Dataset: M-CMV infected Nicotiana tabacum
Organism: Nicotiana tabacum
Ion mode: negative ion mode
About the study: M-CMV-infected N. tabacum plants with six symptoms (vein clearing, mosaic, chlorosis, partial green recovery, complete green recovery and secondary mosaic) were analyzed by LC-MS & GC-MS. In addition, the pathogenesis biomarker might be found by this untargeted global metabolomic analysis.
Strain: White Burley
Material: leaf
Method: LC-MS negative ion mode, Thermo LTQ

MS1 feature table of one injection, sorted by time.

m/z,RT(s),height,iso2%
865.7,369,1.4e3,-
690.7,369,1.4e3,-
509.4,369,1.1e3,-
929.7,369,9.0e2,-
324.5,369,8.1e2,-
653.8,370,3.0e3,-
634.8,370,3.0e3,-
681.6,370,2.9e3,-
870.7,370,2.7e3,-
857.4,370,2.3e3,-
956.3,370,2.1e3,-
945.0,370,1.8e3,-
862.5,370,1.8e3,-
889.2,370,1.7e3,-
407.5,370,1.7e3,-
858.0,370,1.6e3,-
394.2,370,1.5e3,-
368.5,370,1.2e3,-
848.2,370,1.1e3,-
625.8,370,1.0e3,-
972.8,370,8.0e2,-
852.3,370,2.2e3,-
868.6,370,1.7e3,-
609.5,370,1.6e3,-
624.9,370,1.6e3,-
987.6,370,1.4e3,-
705.7,370,1.3e3,-
973.5,370,1.2e3,-
737.8,370,1.0e3,-
960.5,370,9.5e2,-
902.7,370,6.4e2,-
682.9,371,3.7e3,-
958.2,371,1.7e3,-
867.7,371,1.6e3,-
801.8,371,1.5e3,-
687.8,371,1.2e3,-
799.1,371,1.1e3,-
901.0,371,1.1e3,-
313.3,371,8.4e2,-
503.4,371,7.5e2,-
740.7,371,6.3e2,-
529.3,371,6.2e2,-
745.0,371,4.6e3,-
280.5,371,3.7e3,-
805.6,371,3.4e3,-
711.5,371,2.4e3,-
891.5,371,2.1e3,-
803.7,371,1.7e3,-
877.7,371,1.5e3,-
418.8,371,1.3e3,-
587.7,371,1.3e3,-
903.6,371,1.1e3,-
724.9,371,1.0e3,-
995.4,371,9.1e2,-
771.9,371,8.3e2,-
607.4,371,8.2e2,-
479.5,371,8.1e2,-
930.6,371,7.9e2,-
983.5,372,2.8e3,-
90.1,372,2.4e3,-
748.7,372,2.2e3,-
804.7,372,2.1e3,-
868.9,372,1.6e3,-
981.3,372,1.4e3,-
951.5,372,1.3e3,-
393.2,372,1.2e3,-
209.1,372,8.0e2,-
850.4,372,6.8e2,-
754.5,372,2.1e3,-
863.1,372,2.1e3,-
967.5,372,2.0e3,-
637.7,372,1.8e3,-
768.6,372,1.8e3,-
635.6,372,1.5e3,-
668.8,372,1.1e3,-
663.8,372,9.8e2,-
946.7,372,9.6e2,-
942.4,373,3.5e3,-
869.7,373,3.3e3,-
397.4,373,2.4e3,-
968.6,373,2.3e3,-
847.6,373,2.1e3,-
675.6,373,1.9e3,-
579.5,373,1.6e3,-
964.7,373,1.6e3,-
871.7,373,1.6e3,-
986.8,373,1.3e3,-
493.8,373,1.3e3,-
677.7,373,1.3e3,-
535.3,373,1.2e3,-
643.8,373,1.2e3,-
390.2,373,1.2e3,-
465.6,373,1.0e3,-
866.6,373,7.5e2,-
942.6,373,4.0e3,-
181.1,373,3.0e3,-
888.6,373,2.6e3,-
806.6,373,2.6e3,-
849.5,373,2.1e3,-
608.6,373,1.4e3,-
782.4,373,1.4e3,-
365.5,373,1.4e3,-
750.5,373,1.3e3,-
391.1,373,1.2e3,-
901.7,373,1.2e3,-
690.7,373,1.2e3,-
387.5,373,1.0e3,-
741.7,373,1.0e3,-
513.4,373,1.0e3,-
235.2,373,9.6e2,-
597.5,373,8.7e2,-
641.8,373,7.7e2,-
491.4,373,7.0e2,-
496.5,373,6.2e2,-
712.6,374,3.7e3,-
957.6,374,3.5e3,-
845.7,374,2.8e3,-
327.4,374,2.7e3,-
674.8,374,2.3e3,-
688.7,374,2.0e3,-
752.8,374,1.7e3,-
686.6,374,1.5e3,-
349.4,374,1.2e3,-
905.6,374,1.2e3,-
239.0,374,9.8e2,-
704.6,374,9.5e2,-
739.5,374,8.4e2,-
563.2,374,6.9e2,-
305.3,374,5.7e2,-
709.6,374,4.4e3,-
753.5,374,3.4e3,-
627.7,374,2.2e3,-
953.2,374,2.0e3,-
695.4,374,1.7e3,-
959.6,374,1.2e3,-
693.7,374,1.0e3,-
933.2,374,9.3e2,-
485.5,374,7.7e2,-
725.5,374,6.9e2,-
144.3,374,4.1e3,-
934.8,374,4.0e3,-
711.7,374,1.9e3,-
751.0,374,1.6e3,-
627.0,374,1.3e3,-
855.5,374,1.2e3,-
863.5,374,1.1e3,-
975.4,374,9.5e2,-
978.2,374,6.3e2,-
355.5,375,3.2e3,-
957.8,375,2.4e3,-
106.1,375,1.1e3,-
921.3,375,6.7e2,-
802.6,375,5.7e2,-
957.4,375,1.8e3,-
195.0,375,7.4e2,-
696.6,375,7.4e2,-
243.0,376,3.4e3,-
805.0,376,1.4e3,-
217.1,376,6.2e2,-
976.3,376,5.9e2,-
670.6,376,5.9e2,-
400.9,376,4.6e3,-
257.0,376,1.9e3,-
175.1,376,1.5e3,-
85.1,376,1.3e3,-
191.1,376,1.2e3,-
362.6,376,1.1e3,-
237.2,376,7.3e2,-
392.8,376,6.9e2,-
326.5,376,6.9e2,-
484.7,377,1.5e3,-
440.6,377,1.5e3,-
507.0,377,9.9e2,-
384.7,377,7.4e2,-
104.1,377,2.7e3,-
128.0,377,1.7e3,-
370.8,377,1.7e3,-
286.9,377,1.0e3,-
693.5,377,7.9e2,-
498.7,377,7.3e2,-
583.3,377,6.1e2,-
356.8,378,3.9e3,-
272.8,378,1.4e3,-
200.1,378,8.5e2,-
394.9,378,7.3e2,-
228.9,378,3.7e3,-
278.5,378,1.1e3,-
416.9,378,8.8e2,-
378.8,378,8.2e2,-
212.3,378,7.8e2,-
321.0,378,6.4e2,-
206.1,378,6.0e2,-
367.8,378,5.9e2,-
334.9,379,1.3e3,-
203.0,379,6.8e2,-
244.0,379,6.0e2,-
436.8,379,6.2e2,-
267.0,379,6.0e2,-
356.2,380,7.2e2,-
282.4,380,6.9e2,-
398.2,380,6.2e2,-
340.8,380,6.1e2,-
309.1,381,5.9e2,-
334.1,382,7.1e2,-
231.0,382,6.8e2,-
189.1,382,9.4e2,-
228.2,382,9.1e2,-
364.7,382,7.2e2,-
371.9,383,6.3e2,-
250.9,383,1.8e3,-
118.1,384,1.4e3,-
221.0,384,1.3e3,-
176.2,384,7.0e2,-
90.2,384,2.4e3,-
198.0,384,1.1e3,-
156.2,384,9.4e2,-
208.1,384,5.9e2,-
146.0,385,4.4e3,-
88.2,385,2.5e3,-
144.1,385,2.5e3,-
162.1,385,2.3e3,-
170.1,385,1.2e3,-
247.0,385,7.3e2,-
110.1,385,6.6e2,-
316.7,385,5.8e2,-
258.8,386,8.1e2,-
266.8,386,6.6e2,-
206.9,386,2.1e3,-
96.3,386,1.6e3,-
250.4,387,2.3e3,-
210.1,387,6.1e2,-
267.0,388,7.0e2,-
258.6,389,6.3e2,-
317.7,391,9.4e2,-
251.0,391,8.5e2,-
222.2,392,1.1e3,-
400.3,392,6.0e2,-
258.8,392,6.0e2,-
86.3,393,2.1e3,-
82.5,393,7.3e2,-
266.5,393,6.8e2,-
236.7,394,1.7e3,-
192.3,394,1.4e3,-
192.8,396,1.9e3,-
236.1,397,6.7e2,-
244.2,404,6.4e2,-
96.2,406,1.6e3,-
236.2,410,7.3e2,-
278.5,410,7.2e2,-
86.5,411,1.6e3,-
222.1,411,1.2e3,-
160.2,416,6.6e2,-
278.9,418,6.5e2,-
82.5,422,6.9e2,-
90.3,424,1.7e3,-
278.5,429,8.0e2,-
222.1,436,9.8e2,-
96.3,437,1.8e3,-
111.2,438,1.4e3,-
160.3,443,1.1e3,-
